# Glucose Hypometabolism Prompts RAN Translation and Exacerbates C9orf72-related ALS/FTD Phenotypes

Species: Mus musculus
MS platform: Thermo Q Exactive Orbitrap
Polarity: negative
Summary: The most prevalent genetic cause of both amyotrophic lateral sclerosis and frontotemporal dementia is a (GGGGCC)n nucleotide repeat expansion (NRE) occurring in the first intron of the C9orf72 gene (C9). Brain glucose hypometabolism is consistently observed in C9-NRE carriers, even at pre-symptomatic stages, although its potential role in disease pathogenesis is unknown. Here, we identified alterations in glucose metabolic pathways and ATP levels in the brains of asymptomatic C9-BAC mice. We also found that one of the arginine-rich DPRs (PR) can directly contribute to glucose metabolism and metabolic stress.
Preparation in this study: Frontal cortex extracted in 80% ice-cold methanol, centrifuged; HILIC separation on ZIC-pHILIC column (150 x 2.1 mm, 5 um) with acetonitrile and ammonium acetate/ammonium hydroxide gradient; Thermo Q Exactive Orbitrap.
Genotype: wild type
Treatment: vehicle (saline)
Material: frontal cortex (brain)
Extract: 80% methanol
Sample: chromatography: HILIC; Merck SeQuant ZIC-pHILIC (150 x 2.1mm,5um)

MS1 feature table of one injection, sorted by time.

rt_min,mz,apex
13.45,161.028,2.3e4
13.47,709.121,3.7e4
13.47,655.108,2.9e4
13.49,305.068,3.5e5
13.49,633.126,8.4e4
13.49,371.538,5.4e4
13.49,175.036,4.6e4
13.49,421.075,3.2e4
13.49,189.124,2.3e4
13.49,316.980,2.2e4
13.51,466.942,1.0e5
13.51,125.900,5.8e4
13.51,306.068,3.1e4
13.51,465.946,2.9e4
13.51,200.986,2.5e4
13.51,161.009,2.4e4
13.53,388.965,3.0e5
13.53,135.024,3.2e4
13.53,119.030,3.1e4
13.53,544.920,2.5e4
13.53,272.000,2.3e4
13.56,310.988,1.6e5
13.56,304.078,1.5e5
13.56,338.066,6.9e4
13.56,309.992,4.1e4
13.56,176.020,3.7e4
13.56,744.083,3.3e4
13.56,119.069,2.4e4
13.58,122.025,1.5e5
13.58,387.969,7.5e4
13.60,98.025,1.7e5
13.60,229.046,1.7e5
13.60,125.900,4.7e4
13.60,135.025,2.6e4
13.60,166.975,2.4e4
13.62,262.963,1.2e5
13.62,190.035,1.2e5
13.64,154.982,2.4e4
13.66,234.913,2.9e5
13.66,330.901,2.8e5
13.66,348.912,1.2e5
13.66,408.878,5.4e4
13.66,426.889,5.1e4
13.66,313.890,3.7e4
13.66,135.050,2.7e4
13.66,338.887,2.4e4
13.66,408.891,2.2e4
13.69,312.891,2.4e5
13.69,170.997,1.2e5
13.69,317.099,1.1e5
13.69,280.013,7.2e4
13.69,253.924,7.0e4
13.69,340.940,6.0e4
13.69,390.868,5.1e4
13.69,270.935,4.8e4
13.69,254.921,4.8e4
13.69,175.946,3.8e4
13.69,200.943,3.6e4
13.69,128.030,3.3e4
13.69,298.931,3.0e4
13.69,328.058,3.0e4
13.69,176.944,3.0e4
13.69,232.924,2.8e4
13.69,190.018,2.4e4
13.69,294.880,2.4e4
13.69,334.089,2.3e4
13.71,209.030,8.9e4
13.71,282.029,8.8e4
13.71,260.975,5.3e4
13.71,404.053,4.3e4
13.71,235.913,3.7e4
13.71,256.950,2.4e4
13.73,356.898,4.2e4
13.73,308.072,4.1e4
13.73,310.930,2.6e4
13.75,154.975,1.6e5
13.75,390.981,5.0e4
13.75,302.010,3.5e4
13.75,214.996,3.2e4
13.78,206.030,4.7e4
13.78,139.007,4.5e4
13.78,232.952,4.3e4
13.78,202.943,3.6e4
13.78,278.920,3.4e4
13.78,208.934,2.9e4
13.78,120.012,2.6e4
13.78,340.923,2.5e4
13.78,444.914,2.4e4
13.78,185.989,2.4e4
13.80,259.013,2.5e5
13.80,366.936,7.4e4
13.80,288.959,6.6e4
13.80,254.034,6.5e4
13.80,272.883,6.0e4
13.80,254.991,6.0e4
13.80,426.022,4.7e4
13.80,152.002,3.5e4
13.80,226.942,3.5e4
13.80,135.945,3.4e4
13.80,260.910,2.7e4
13.82,195.992,1.6e5
13.82,218.013,8.3e4
13.82,300.949,2.5e4
13.84,130.051,1.7e5
13.84,194.906,1.2e5
13.84,459.065,6.5e4
13.84,188.020,4.9e4
13.84,203.056,3.1e4
13.86,118.998,1.2e5
13.86,125.900,4.9e4
13.86,159.066,4.6e4
13.88,122.025,1.6e5
13.88,588.074,1.6e5
13.88,325.519,9.7e4
13.88,652.046,7.4e4
13.88,500.082,3.4e4
13.88,134.025,2.2e4
13.90,489.076,1.9e5
13.90,131.082,4.1e4
13.90,235.046,2.5e4
13.93,149.009,2.5e4
13.95,445.025,4.6e4
13.95,303.219,4.2e4
13.95,341.039,3.1e4
13.95,226.035,2.9e4
13.95,165.040,2.6e4
13.95,284.267,2.1e4
13.97,303.069,1.0e5
13.97,313.004,8.9e4
13.97,629.155,8.6e4
13.97,423.042,8.0e4
13.97,125.900,4.9e4
13.97,303.106,4.8e4
13.97,128.030,4.3e4
13.97,119.030,3.3e4
13.97,347.047,3.1e4
13.97,182.046,2.8e4
13.97,493.094,2.8e4
13.97,285.056,2.5e4
13.97,129.032,2.5e4
13.97,152.046,2.3e4
13.97,555.025,2.2e4
13.99,325.065,3.6e5
13.99,270.101,1.9e5
13.99,125.024,1.0e5
13.99,75.773,5.4e4
13.99,381.060,4.3e4
13.99,485.034,3.1e4
13.99,143.046,2.7e4
13.99,429.050,2.6e4
13.99,165.030,2.4e4
13.99,304.187,2.2e4
13.99,195.906,2.2e4
14.01,665.068,8.8e4
14.01,511.105,6.5e4
14.01,147.946,4.2e4
14.01,475.087,3.5e4
14.01,86.025,3.0e4
14.01,705.150,2.8e4
14.01,380.015,2.6e4
14.01,502.983,2.6e4
14.01,120.994,2.3e4
14.01,534.044,2.2e4
14.03,461.027,3.3e5
14.03,443.017,3.3e5
14.03,332.030,1.0e5
14.03,400.066,4.6e4
14.03,479.037,4.6e4
14.03,539.004,4.0e4
14.03,403.008,3.5e4
14.03,180.030,2.7e4
14.03,149.944,2.3e4
14.03,312.007,2.3e4
14.03,519.017,2.2e4
14.03,170.082,2.2e4
14.05,181.014,1.1e5
14.05,495.110,6.2e4
14.05,443.097,6.0e4
14.05,302.947,4.3e4
14.05,679.076,3.0e4
14.05,142.014,2.5e4
14.05,385.065,2.3e4
14.05,176.500,2.2e4
14.07,657.095,1.3e5
14.07,198.004,8.5e4
14.07,450.981,4.5e4
14.07,294.029,3.0e4
14.09,175.998,2.5e5
14.09,374.986,1.3e5
14.09,329.028,5.6e4
14.11,472.963,3.5e4
14.14,430.981,2.3e4
14.14,318.094,2.2e4
14.16,159.114,1.0e5
14.18,593.158,8.6e4
14.18,125.900,5.5e4
14.18,214.996,3.6e4
14.18,128.074,2.1e4
14.20,387.045,6.5e4
14.20,348.913,4.9e4
